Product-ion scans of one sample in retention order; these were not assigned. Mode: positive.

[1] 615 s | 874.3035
263.236 <4> 573.486 <39> 574.489 <74> 575.498 <68> 576.503 <100> 577.509 <35> 578.520 <26> 579.524 <6> 599.501 <30> 600.504 <68> 601.513 <43> 602.519 <67> 603.525 <19> 838.733 <6> 856.744 <39> 857.749 <20>

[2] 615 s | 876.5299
573.491 <4> 574.489 <14> 575.495 <51> 576.502 <90> 577.508 <100> 578.513 <74> 579.515 <49> 580.527 <13> 581.523 <5> 600.504 <12> 601.508 <34> 602.515 <55> 603.522 <58> 604.528 <50> 605.532 <34> 691.648 <12> 841.750 <5> 858.753 <13> 859.749 <52>

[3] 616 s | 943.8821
88.113 <100> 89.116 <12>

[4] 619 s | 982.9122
102.128 <100> 848.754 <4> 979.704 <4>

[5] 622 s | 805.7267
523.472 <16> 549.489 <100> 551.503 <52> 577.523 <23> 690.646 <6> 805.721 <95>

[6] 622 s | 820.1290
521.456 <51> 522.443 <10> 523.459 <27> 547.456 <58> 547.481 <51> 548.451 <5> 548.482 <30> 549.481 <100> 549.503 <31> 551.499 <10> 575.481 <17> 575.505 <5>

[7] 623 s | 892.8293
59.062 <1> 88.113 <16> 549.485 <2> 550.491 <2> 575.505 <1> 576.513 <2> 577.512 <2> 578.518 <3> 832.758 <2> 892.824 <100>

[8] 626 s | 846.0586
184.073 <100> 185.074 <14> 547.477 <25> 548.460 <5> 548.478 <7> 549.494 <15> 563.508 <5> 572.463 <6> 573.486 <26> 574.491 <26> 575.500 <42> 660.595 <8> 661.599 <13> 661.625 <9> 842.984 <5>

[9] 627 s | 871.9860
184.072 <100> 185.075 <5> 573.488 <18> 574.487 <7> 575.506 <17> 576.497 <11> 599.487 <8> 600.497 <9> 601.518 <10> 601.542 <5> 687.609 <5> 687.642 <9> 854.697 <4> 854.731 <10>

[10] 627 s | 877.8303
575.502 <15> 576.505 <56> 577.510 <97> 578.515 <100> 579.523 <58> 580.526 <44> 601.518 <7> 602.521 <36> 603.526 <75> 604.529 <74> 605.539 <22> 606.542 <20> 860.766 <27> 874.999 <4>

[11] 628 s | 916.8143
611.878 <32> 612.884 <100> 613.891 <55> 614.892 <6> 916.816 <48>

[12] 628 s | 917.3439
611.878 <10> 612.884 <77> 613.891 <52> 614.894 <6> 917.343 <100>

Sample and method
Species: Mus musculus
Time: 24 weeks of age
Strain: C57BL/6
Material: sciatic nerve
Treatment: control diet
Title: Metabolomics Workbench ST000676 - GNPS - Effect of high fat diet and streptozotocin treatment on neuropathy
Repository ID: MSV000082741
